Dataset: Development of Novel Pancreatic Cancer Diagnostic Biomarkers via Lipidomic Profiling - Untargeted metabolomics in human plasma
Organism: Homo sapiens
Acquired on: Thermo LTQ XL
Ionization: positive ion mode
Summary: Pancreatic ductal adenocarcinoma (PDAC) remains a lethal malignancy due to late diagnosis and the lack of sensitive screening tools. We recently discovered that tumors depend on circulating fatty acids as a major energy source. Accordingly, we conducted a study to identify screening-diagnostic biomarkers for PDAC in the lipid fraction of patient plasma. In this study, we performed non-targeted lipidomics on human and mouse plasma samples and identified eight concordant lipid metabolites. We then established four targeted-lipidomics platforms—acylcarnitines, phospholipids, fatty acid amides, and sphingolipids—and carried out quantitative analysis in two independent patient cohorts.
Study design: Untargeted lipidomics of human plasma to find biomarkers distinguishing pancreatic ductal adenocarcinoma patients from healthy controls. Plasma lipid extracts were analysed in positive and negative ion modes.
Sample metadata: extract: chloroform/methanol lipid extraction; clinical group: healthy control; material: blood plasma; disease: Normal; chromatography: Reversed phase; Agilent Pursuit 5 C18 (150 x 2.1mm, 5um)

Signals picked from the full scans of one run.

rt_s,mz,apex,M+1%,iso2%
11,121.092,1.0e6,-,-
23,302.143,7.5e5,-,-
56,302.143,6.4e5,-,-
62,121.091,1.0e6,-,-
63,62.068,6.7e5,-,-
63,199.168,6.2e5,-,-
66,80.947,2.3e6,-,-
66,162.112,2.3e6,-,-
66,138.906,1.6e6,-,-
66,140.903,9.4e5,-,-
66,114.066,1.8e6,-,-
66,96.921,1.1e6,-,-
70,83.046,1.3e7,-,-
71,140.068,2.4e6,-,-
71,143.067,1.4e6,-,-
71,136.047,1.6e6,-,-
72,216.922,1.5e6,-,-
73,301.140,1.0e7,17,-
73,203.052,7.2e6,-,-
73,118.086,3.8e6,-,-
73,281.171,2.3e6,-,-
73,116.070,1.3e6,-,-
73,219.026,2.2e6,-,-
73,83.021,2.1e6,-,-
75,157.083,2.0e6,-,-
75,158.963,3.7e6,-,-
75,226.951,3.1e6,-,-
75,106.950,1.5e6,-,-
76,90.976,5.3e6,-,-
76,317.114,2.2e6,-,-
76,242.924,1.4e6,-,-
80,132.101,8.9e6,-,-
80,166.085,3.6e6,-,-
80,205.096,1.3e6,-,-
81,195.087,2.1e6,-,-
82,245.135,2.3e6,-,-
83,399.243,1.4e6,-,-
85,205.075,1.3e6,-,-
87,145.016,1.1e6,-,-
90,185.114,2.0e6,-,-
91,207.158,6.1e6,-,-
91,229.140,5.5e6,-,-
91,163.132,3.9e6,-,-
91,224.185,1.4e6,-,-
93,359.202,2.7e6,-,-
93,391.229,2.1e6,-,-
96,121.122,5.3e7,7,-
96,103.111,2.4e7,7,-
96,79.075,5.3e6,-,-
100,405.244,1.7e6,-,-
101,373.218,1.3e6,-,-
104,376.258,4.2e7,-,-
104,399.244,2.1e6,-,-
105,377.261,9.4e6,10,-
105,398.239,9.8e6,-,-
107,61.064,1.4e7,-,-
108,393.285,1.6e7,22,-
120,286.143,6.4e6,17,-
127,83.046,7.8e5,-,-
128,316.247,1.0e6,-,-
128,189.096,6.9e5,-,-
130,145.017,1.2e6,-,-
133,302.143,7.0e5,-,-
133,205.074,1.7e6,-,-
134,135.101,9.2e5,-,-
134,121.085,8.1e5,-,-
137,260.236,4.4e6,17,-
144,189.096,6.2e5,-,-
149,199.168,9.9e5,-,-
155,245.174,8.5e5,-,-
155,302.143,1.1e6,-,-
171,288.289,3.0e6,-,-
176,185.116,2.1e6,-,-
177,121.122,4.6e7,-,-
177,259.190,2.7e7,13,-
177,281.171,1.0e7,14,-
177,276.216,2.3e6,-,-
178,260.236,4.2e6,-,-
179,149.023,2.2e6,-,-
180,279.158,2.0e7,16,-
180,205.085,4.6e6,-,-
180,301.140,8.7e6,17,-
187,393.310,2.8e7,26,-
187,415.292,1.6e6,-,-
188,288.289,2.8e6,-,-
189,290.283,5.2e6,-,-
193,104.115,1.2e6,-,-
197,310.206,4.7e6,-,-
198,309.202,2.7e7,-,-
199,199.169,6.5e7,13,-
199,287.221,4.6e7,18,-
199,111.116,1.5e7,-,-
199,304.247,2.1e7,18,-
206,149.023,1.7e6,-,-
207,281.171,1.1e6,-,-
207,302.143,1.1e6,-,-
211,468.307,1.6e6,-,-
211,542.323,6.6e5,-,-
214,135.101,6.5e5,-,-
218,494.323,3.0e6,-,-
225,568.337,9.5e5,-,-
226,135.101,6.0e5,-,-
227,544.338,1.7e6,-,-
227,316.319,1.5e6,-,-
228,121.122,3.0e7,-,-
229,520.338,1.1e7,27,-
229,542.319,8.7e5,-,-
231,478.290,9.1e5,-,-
235,288.268,1.5e6,-,-
235,214.252,1.3e6,-,-
239,518.319,1.4e6,-,-
239,135.101,4.7e5,-,-
241,496.337,2.4e7,27,4
245,230.247,4.8e6,16,-
246,522.353,8.5e6,28,-
246,544.335,9.1e5,-,-
251,316.320,2.2e6,-,-
251,318.314,1.4e6,-,-
252,480.343,1.2e6,-,-
253,256.262,4.3e6,-,-
254,279.158,9.1e6,17,-
254,325.309,4.6e6,21,-
254,301.140,3.7e6,-,-
254,343.319,2.7e6,-,-
254,365.301,1.5e6,-,-
258,282.278,2.9e6,-,-
258,270.278,1.3e6,-,-
259,228.231,5.3e6,-,-
261,104.114,6.4e5,-,-
262,281.171,6.4e5,-,-
264,283.273,3.3e6,-,-
264,284.293,9.4e5,-,-
265,546.351,4.9e6,26,-
267,524.368,1.0e7,29,-
271,298.309,6.2e6,19,-
271,325.309,6.3e5,-,-
273,242.247,1.1e6,-,-
273,281.171,6.4e5,-,-
274,270.278,6.7e6,18,-
274,292.260,9.0e5,-,-
275,324.325,8.7e5,-,-
279,413.265,5.8e6,22,-
279,284.294,4.2e6,-,-
280,149.023,1.8e6,-,-
281,391.283,2.4e7,25,-
283,473.316,2.3e6,-,-
283,424.341,1.8e6,-,-
284,371.314,4.7e6,-,-
284,310.309,4.0e6,-,-
284,393.296,1.3e6,-,-
286,312.325,3.5e6,-,-
287,298.309,1.9e6,-,-
287,256.262,2.7e7,18,-
287,301.140,2.9e6,-,-
290,244.263,5.7e5,-,-
291,336.325,1.1e6,-,-
291,311.304,4.7e6,18,-
295,199.168,5.2e5,-,-
295,325.309,4.5e5,-,-
295,209.051,4.1e5,-,-
298,326.340,1.2e7,23,-
302,270.278,2.0e6,-,-
302,280.161,1.1e6,-,-
302,195.035,5.5e5,-,-
303,298.309,9.3e6,21,-
303,320.291,1.0e6,-,-
304,352.356,1.4e6,-,-
304,312.325,1.0e6,-,-
304,340.356,5.4e5,-,-
305,301.140,2.8e6,16,-
305,281.171,5.9e5,-,-
309,360.322,4.9e6,21,-
310,338.341,2.3e7,25,-
310,435.358,1.4e7,26,-
310,675.675,1.4e6,-,-
311,457.340,1.8e6,-,-
311,323.233,1.1e6,-,-
315,340.356,7.3e6,23,-
316,301.140,4.1e6,-,-
316,407.384,2.3e6,-,-
316,284.294,2.2e7,19,-
316,391.283,1.4e6,-,-
318,366.321,1.2e6,-,-
319,149.023,7.5e5,-,-
319,280.161,1.2e6,-,-
320,195.035,5.1e5,-,-
321,298.309,8.8e5,-,-
322,340.320,7.2e5,-,-
327,372.292,5.3e5,-,-
332,308.294,1.3e6,-,-
333,281.171,8.3e5,-,-
333,302.143,6.7e5,-,-
336,429.371,5.5e5,-,-
339,157.083,4.1e5,-,-
340,340.356,9.0e5,-,-
340,400.341,7.9e5,-,-
340,83.046,5.4e5,-,-
341,366.372,7.0e5,-,-
343,242.283,5.6e6,17,-
343,209.051,4.9e5,-,-
